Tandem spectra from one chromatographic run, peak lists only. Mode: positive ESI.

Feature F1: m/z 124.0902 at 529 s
    82.0690 [1]
    83.0643 [2]
    84.0489 [2]
    84.0624 [1]
    115.9653 [2]
    116.9729 [3]
    122.1007 [1]
    124.0902 [100]

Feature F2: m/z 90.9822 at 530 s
    85.9429 [31]
    88.0093 [100]

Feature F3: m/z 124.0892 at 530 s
    84.0895 [2]
    107.0662 [1]
    115.9685 [2]
    124.0908 [100]

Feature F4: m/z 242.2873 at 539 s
    82.9423 [4]
    90.9840 [5]
    107.9738 [11]
    113.1312 [4]
    160.9452 [8]
    184.8947 [14]
    242.2855 [100]

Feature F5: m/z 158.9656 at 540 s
    90.9815 [100]
    100.1130 [4]
    117.9593 [5]
    117.9703 [6]
    119.9572 [5]

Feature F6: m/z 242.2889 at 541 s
    85.1073 [11]
    106.9545 [4]
    107.9681 [7]
    112.9545 [4]
    116.9769 [5]
    137.1337 [5]
    141.1731 [4]
    149.1047 [5]
    159.0955 [3]
    184.8885 [4]
    184.9858 [3]
    215.1407 [6]
    230.0100 [3]
    242.2858 [100]

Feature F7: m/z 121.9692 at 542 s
    98.9493 [7]
    104.0504 [7]
    121.9695 [100]

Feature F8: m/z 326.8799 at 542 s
    90.9601 [5]
    90.9819 [100]
    133.9322 [4]
    158.9316 [6]
    158.9686 [25]
    164.9301 [6]
    197.0787 [4]
    220.8685 [5]
    228.8911 [12]
    231.9032 [4]
    233.8969 [4]
    261.8960 [11]
    263.8936 [8]
    279.9080 [9]
    280.9101 [11]
    285.8178 [5]
    286.2837 [5]
    288.1281 [5]

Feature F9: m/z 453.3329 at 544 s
    174.0377 [7]
    182.8991 [8]
    185.0008 [10]
    187.0398 [100]
    188.0429 [13]
    205.0416 [9]
    211.1452 [6]
    216.9239 [8]
    236.1349 [6]
    255.9780 [10]
    268.8154 [7]
    286.7543 [7]
    325.8459 [8]
    340.7791 [7]
    349.1554 [8]
    378.1855 [7]
    382.7655 [17]
    453.3297 [94]

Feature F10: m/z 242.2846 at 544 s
    184.8878 [13]
    200.0887 [5]
    203.0717 [4]
    216.1280 [4]
    226.2401 [4]
    233.8980 [3]
    242.2872 [100]

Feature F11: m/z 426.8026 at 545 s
    85.1064 [11]
    90.9812 [39]
    95.0946 [8]
    119.0927 [7]
    149.1015 [9]
    163.1106 [10]
    165.0157 [8]
    165.0941 [100]
    173.0913 [7]
    177.0882 [7]
    190.9181 [7]
    191.1098 [12]
    203.1124 [10]
    217.1981 [7]
    228.8957 [8]
    246.1629 [7]
    247.1654 [10]
    289.2176 [9]

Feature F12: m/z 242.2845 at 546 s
    90.9794 [5]
    142.1410 [9]
    184.8889 [6]
    200.0816 [7]
    231.9033 [5]
    242.2871 [100]

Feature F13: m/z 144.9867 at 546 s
    117.9850 [3]
    121.9693 [100]
    131.9652 [20]
    132.9705 [3]
    144.9847 [25]

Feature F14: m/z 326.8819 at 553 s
    90.9810 [100]
    122.9872 [4]
    158.9664 [36]
    178.0403 [6]
    212.8820 [5]
    232.8907 [4]
    235.8896 [6]
    243.8205 [5]
    243.8889 [4]
    258.0091 [4]
    258.8659 [5]
    261.8867 [5]
    263.8870 [4]
    265.8810 [4]
    279.9037 [11]
    308.2053 [5]
    325.2146 [5]
    325.2572 [8]

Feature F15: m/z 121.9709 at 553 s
    94.0719 [11]
    121.9686 [100]

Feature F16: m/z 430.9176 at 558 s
    90.9825 [34]
    133.0011 [10]
    158.9710 [11]
    163.1179 [13]
    165.0895 [17]
    191.1063 [9]
    192.1119 [9]
    203.1030 [9]
    223.0934 [9]
    226.9531 [100]
    289.1085 [13]
    320.8730 [13]
    387.2020 [9]
    404.0487 [10]
    428.4842 [11]
    429.2740 [11]
    429.3690 [26]
    429.3981 [15]

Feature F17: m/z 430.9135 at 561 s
    90.9802 [23]
    158.9655 [20]
    163.1131 [10]
    165.0946 [16]
    173.0960 [8]
    184.8872 [15]
    203.0689 [15]
    226.9539 [100]
    227.9617 [16]
    233.0407 [10]
    233.1473 [8]
    294.2238 [8]
    294.9466 [8]
    305.2613 [9]
    311.9682 [9]
    388.8887 [9]
    429.3214 [21]
    429.3707 [13]

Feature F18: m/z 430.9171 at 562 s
    80.9510 [8]
    90.9823 [15]
    158.9657 [21]
    163.1146 [11]
    165.0962 [17]
    177.0826 [7]
    184.8883 [15]
    203.1031 [7]
    207.0254 [7]
    226.9550 [100]
    227.0793 [10]
    289.1223 [6]
    317.2551 [11]
    362.9345 [8]
    364.9000 [12]
    428.9912 [12]
    429.3008 [19]
    429.3757 [8]

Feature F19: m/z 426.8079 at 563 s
    90.9811 [100]
    101.0548 [10]
    119.9786 [15]
    158.9706 [10]
    165.0697 [11]
    177.0953 [11]
    183.0728 [10]
    184.8312 [9]
    184.8932 [10]
    190.9035 [17]
    208.9167 [13]
    226.9506 [18]
    271.2081 [9]
    286.9908 [18]
    300.0212 [10]
    388.1967 [11]
    409.3794 [12]
    418.8297 [9]

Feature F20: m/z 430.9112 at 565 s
    80.9522 [12]
    90.9853 [7]
    152.9733 [6]
    158.9676 [45]
    182.8916 [7]
    184.8950 [22]
    217.1636 [6]
    226.9519 [100]
    233.1570 [7]
    261.0139 [9]
    262.1485 [7]
    265.0938 [9]
    346.2493 [6]
    360.9438 [6]
    361.1760 [9]
    429.2888 [12]
    429.3205 [18]
    429.3744 [33]

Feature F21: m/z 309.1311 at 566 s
    124.0889 [6]
    172.9766 [7]
    176.9843 [7]
    184.8754 [12]
    221.1317 [6]
    231.1422 [6]
    242.8419 [7]
    242.9272 [7]
    243.9494 [6]
    253.1453 [6]
    263.0026 [6]
    268.2993 [9]
    309.1323 [100]

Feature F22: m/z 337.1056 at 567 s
    97.1016 [2]
    107.0917 [3]
    131.0026 [2]
    133.0900 [3]
    135.0054 [3]
    168.9937 [3]
    169.0394 [2]
    191.1048 [3]
    204.0296 [3]
    251.1655 [2]
    269.1321 [3]
    272.0558 [2]
    295.1155 [4]
    334.3268 [2]
    334.9492 [2]
    335.0845 [2]
    335.1992 [5]
    337.1039 [100]

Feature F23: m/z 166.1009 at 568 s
    80.9549 [6]
    93.1139 [9]
    107.0117 [6]
    107.0657 [9]
    108.0838 [7]
    120.0800 [8]
    122.0916 [7]
    124.0910 [100]
    125.0741 [14]
    125.0939 [12]
    126.0739 [8]
    147.1002 [13]
    166.1014 [79]

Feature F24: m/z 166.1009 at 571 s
    108.0605 [8]
    124.0917 [100]
    125.0874 [11]
    126.1063 [10]
    148.0910 [6]
    149.0791 [7]
    162.0098 [5]
    166.1012 [83]

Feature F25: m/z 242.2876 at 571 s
    86.1113 [5]
    90.9791 [5]
    146.1003 [4]
    151.9950 [4]
    162.0634 [6]
    172.1134 [5]
    179.9858 [10]
    198.9554 [6]
    226.1408 [7]
    242.2851 [100]

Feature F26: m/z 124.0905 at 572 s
    85.0850 [1]
    112.1432 [1]
    124.0903 [100]

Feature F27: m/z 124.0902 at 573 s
    83.0649 [4]
    84.0471 [1]
    124.0908 [100]

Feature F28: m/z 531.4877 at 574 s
    90.9803 [25]
    109.1069 [8]
    158.9675 [43]
    183.0116 [7]
    193.9118 [7]
    226.9528 [100]
    227.9581 [7]
    228.9515 [6]
    289.0472 [7]
    300.8299 [5]
    311.1205 [5]
    318.9126 [8]
    326.8705 [5]
    353.8129 [6]
    419.9750 [6]
    468.1228 [6]
    502.8300 [5]
    531.4891 [74]

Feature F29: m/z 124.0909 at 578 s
    107.0471 [1]
    124.0903 [100]

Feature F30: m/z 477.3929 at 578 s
    139.0412 [18]
    140.0423 [7]
    140.9795 [9]
    155.0364 [8]
    156.0421 [8]
    165.0428 [5]
    172.9809 [8]
    204.0605 [6]
    226.9459 [8]
    262.8748 [5]
    270.9825 [5]
    286.9850 [5]
    291.1558 [8]
    302.8356 [5]
    306.8895 [5]
    460.3824 [6]
    475.2950 [6]
    477.3976 [100]

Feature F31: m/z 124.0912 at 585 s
    83.0641 [2]
    107.0642 [2]
    124.0907 [100]

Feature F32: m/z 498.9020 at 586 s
    90.9835 [30]
    134.9969 [7]
    138.0789 [8]
    158.9643 [40]
    160.9698 [5]
    199.9922 [7]
    216.9232 [6]
    221.0924 [7]
    226.9544 [100]
    252.8746 [8]
    294.9420 [11]
    295.0171 [7]
    302.8018 [5]
    333.0988 [6]
    362.9208 [22]
    432.9990 [12]
    495.8278 [6]
    497.2732 [10]

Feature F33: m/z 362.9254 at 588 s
    90.9816 [71]
    91.9859 [4]
    137.0599 [3]
    148.9850 [4]
    152.0798 [3]
    158.9669 [66]
    184.8963 [3]
    226.9530 [100]
    292.9746 [3]
    305.1655 [3]
    322.9691 [3]
    323.2266 [4]
    361.1502 [6]
    361.2409 [3]

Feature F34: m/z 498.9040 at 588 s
    90.9829 [30]
    137.0634 [7]
    148.0069 [7]
    153.8972 [10]
    158.9681 [87]
    165.9268 [6]
    201.0263 [7]
    226.9517 [100]
    252.8763 [8]
    294.9344 [12]
    327.8675 [10]
    351.2196 [7]
    359.8621 [9]
    361.1917 [7]
    362.9211 [10]
    432.9710 [9]
    453.2729 [7]
    481.4183 [7]

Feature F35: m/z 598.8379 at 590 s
    90.9813 [16]
    158.9650 [27]
    163.0050 [6]
    222.9786 [6]
    226.9532 [100]
    269.3005 [6]
    273.9240 [6]
    292.2804 [8]
    294.9439 [12]
    336.9414 [6]
    362.9336 [8]
    395.9896 [7]
    430.9150 [8]
    450.9995 [7]
    457.2952 [6]
    463.8707 [9]
    485.0244 [6]
    595.3677 [9]

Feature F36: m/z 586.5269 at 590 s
    101.0769 [12]
    107.9685 [8]
    158.9692 [9]
    200.0824 [7]
    216.9203 [9]
    226.9592 [17]
    229.1241 [6]
    311.0025 [8]
    352.9065 [8]
    520.2698 [7]
    520.8312 [7]
    529.4314 [7]
    534.2422 [7]
    547.0233 [7]
    548.5336 [7]
    567.5527 [12]
    584.9704 [9]
    586.5184 [100]

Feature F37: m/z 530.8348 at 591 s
    90.9815 [20]
    158.9683 [21]
    159.0099 [3]
    179.0709 [4]
    184.8867 [3]
    189.0150 [3]
    216.9159 [3]
    226.9545 [100]
    227.9494 [6]
    256.9646 [3]
    258.1062 [3]
    264.2680 [3]
    268.9901 [3]
    361.0690 [3]
    362.9265 [4]
    487.1834 [3]
    528.3145 [3]
    529.2211 [2]

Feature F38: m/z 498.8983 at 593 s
    90.9658 [5]
    90.9821 [36]
    91.1274 [4]
    101.0752 [4]
    158.9696 [20]
    159.9706 [3]
    184.8939 [10]
    193.0474 [3]
    209.1201 [4]
    226.9543 [100]
    294.9461 [5]
    319.3001 [5]
    328.9801 [4]
    330.0141 [5]
    353.2369 [4]
    362.9240 [8]
    430.9152 [10]
    436.9827 [4]

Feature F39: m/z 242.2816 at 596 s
    107.9688 [10]
    158.8913 [3]
    184.8921 [4]
    227.0992 [3]
    242.2841 [100]

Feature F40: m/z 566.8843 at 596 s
    90.9836 [16]
    158.9669 [21]
    176.0449 [5]
    226.9511 [100]
    227.9647 [5]
    230.9910 [8]
    264.2652 [13]
    267.9399 [8]
    294.9053 [12]
    300.2709 [7]
    362.9251 [16]
    430.9145 [26]
    447.2877 [6]
    452.7602 [7]
    526.0170 [7]
    553.4434 [6]
    564.2819 [6]
    564.3837 [6]

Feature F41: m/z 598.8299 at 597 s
    90.9842 [20]
    158.9684 [20]
    164.9258 [8]
    226.9506 [100]
    227.8726 [9]
    255.2372 [6]
    263.2730 [6]
    284.8130 [6]
    294.9404 [17]
    313.2708 [7]
    326.8131 [6]
    329.2398 [6]
    339.2968 [8]
    362.9268 [21]
    392.8886 [10]
    430.9173 [7]
    531.0131 [13]
    532.4037 [6]

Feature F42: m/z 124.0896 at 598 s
    83.0643 [1]
    107.0669 [1]
    124.0907 [100]

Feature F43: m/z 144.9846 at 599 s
    103.9606 [2]
    121.9703 [100]
    122.9715 [3]
    123.9700 [8]
    131.9666 [10]
    144.9845 [30]

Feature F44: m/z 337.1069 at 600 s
    132.9902 [10]
    135.0078 [10]
    158.9691 [5]
    169.0192 [3]
    182.9035 [3]
    197.0747 [6]
    200.9494 [4]
    222.0878 [4]
    267.0234 [5]
    268.0976 [3]
    296.2916 [3]
    298.9580 [4]
    335.1856 [11]
    337.1064 [100]

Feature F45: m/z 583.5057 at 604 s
    90.9836 [7]
    175.0021 [7]
    226.9078 [5]
    226.9592 [5]
    283.2707 [5]
    306.2539 [5]
    315.1942 [5]
    326.8720 [5]
    331.9560 [6]
    333.3390 [5]
    362.9334 [5]
    378.9169 [7]
    404.0887 [5]
    450.9581 [5]
    462.9458 [4]
    581.2683 [5]
    581.4513 [7]
    583.5031 [100]

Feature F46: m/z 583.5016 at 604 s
    80.9525 [7]
    101.0750 [9]
    200.9469 [8]
    226.9548 [14]
    242.9028 [18]
    266.2598 [8]
    276.9470 [8]
    282.2798 [8]
    299.3078 [8]
    318.3106 [8]
    348.2279 [9]
    399.9285 [18]
    416.9720 [8]
    500.4240 [11]
    503.0522 [10]
    581.4817 [8]
    581.5688 [10]
    583.5080 [100]

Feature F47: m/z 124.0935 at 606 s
    82.0693 [2]
    83.0647 [4]
    84.0493 [1]
    124.0906 [100]

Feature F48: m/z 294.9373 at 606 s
    80.9508 [2]
    87.9779 [3]
    90.9820 [100]
    91.9849 [10]
    108.9913 [3]
    158.9669 [86]
    169.0376 [3]
    169.1220 [3]
    171.8166 [2]
    226.0570 [3]
    226.9530 [71]
    247.9796 [4]
    254.2858 [3]
    259.0611 [2]
    272.9940 [2]
    276.2358 [3]

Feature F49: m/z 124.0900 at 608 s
    83.0672 [1]
    84.0638 [1]
    85.0820 [1]
    107.0643 [1]
    124.0907 [100]

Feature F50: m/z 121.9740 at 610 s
    81.0481 [100]
    107.0758 [100]

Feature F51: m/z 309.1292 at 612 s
    80.9522 [5]
    90.9818 [11]
    149.1032 [7]
    152.9714 [5]
    158.9610 [7]
    175.0954 [6]
    210.1195 [7]
    241.0466 [8]
    242.9258 [7]
    244.0151 [6]
    268.2773 [8]
    300.0477 [11]
    307.2027 [6]
    309.1315 [100]

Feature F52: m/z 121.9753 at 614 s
    121.9698 [100]
    122.0758 [5]
    122.1027 [5]

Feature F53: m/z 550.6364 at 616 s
    90.9807 [3]
    108.9949 [2]
    205.1017 [2]
    218.0753 [3]
    226.9567 [2]
    271.0516 [2]
    298.3543 [5]
    299.3228 [3]
    299.3534 [4]
    313.1319 [3]
    432.9226 [2]
    481.0232 [2]
    484.9810 [3]
    487.6985 [4]
    493.9954 [2]
    496.8749 [2]
    549.0519 [3]
    550.6295 [100]

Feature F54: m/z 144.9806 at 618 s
    121.9699 [100]
    122.9737 [2]
    123.9679 [3]
    131.9654 [14]

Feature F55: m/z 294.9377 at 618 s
    90.9817 [96]
    108.9901 [3]
    110.0995 [3]
    123.0501 [3]
    158.8626 [3]
    158.9659 [100]
    159.9702 [6]
    161.0235 [3]
    180.0217 [3]
    226.8737 [3]
    226.9533 [61]
    227.9576 [8]
    235.1200 [2]
    238.1056 [3]
    249.0572 [5]
    272.9915 [2]
    293.1340 [3]
    293.1721 [2]

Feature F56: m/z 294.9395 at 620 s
    90.9818 [100]
    108.9887 [2]
    132.0051 [4]
    158.0220 [2]
    158.9272 [3]
    158.9662 [65]
    176.9596 [2]
    226.9098 [5]
    226.9522 [35]
    227.9648 [6]
    235.0779 [4]
    293.1363 [3]
    293.3628 [3]

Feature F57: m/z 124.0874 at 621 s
    83.0693 [1]
    84.0845 [2]
    121.9710 [1]
    124.0903 [100]

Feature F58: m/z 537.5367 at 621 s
    90.9806 [4]
    189.0097 [4]
    255.9912 [5]
    270.9758 [5]
    281.2947 [30]
    282.2176 [6]
    282.2818 [80]
    283.2807 [13]
    284.2866 [7]
    299.3076 [49]
    300.3113 [4]
    310.3029 [4]
    336.9295 [16]
    380.0928 [5]
    468.9661 [7]
    469.0184 [4]
    498.9767 [7]
    537.5411 [100]

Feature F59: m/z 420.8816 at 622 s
    80.9535 [40]
    146.9913 [33]
    147.9931 [18]
    150.9997 [18]
    184.8650 [20]
    184.8872 [16]
    214.9886 [14]
    216.9235 [18]
    218.9207 [23]
    226.9542 [100]
    261.0793 [32]
    284.9785 [17]
    300.0362 [14]
    321.1382 [68]
    363.2084 [32]
    375.1293 [16]
    400.9659 [16]
    419.2637 [22]

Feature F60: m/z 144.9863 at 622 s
    103.9592 [2]
    121.9699 [100]
    123.9675 [3]
    131.9651 [10]
    144.9849 [25]

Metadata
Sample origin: Homo sapiens
MS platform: impact
Sample: clinical group: healthy; extract: ethanol-water (9:1); time: day 0; method: C18 reverse phase, ESI positive, Maxis Impact HD; material: feces
Title: Malawi Legume Study
Tags: Stool, metabolomics
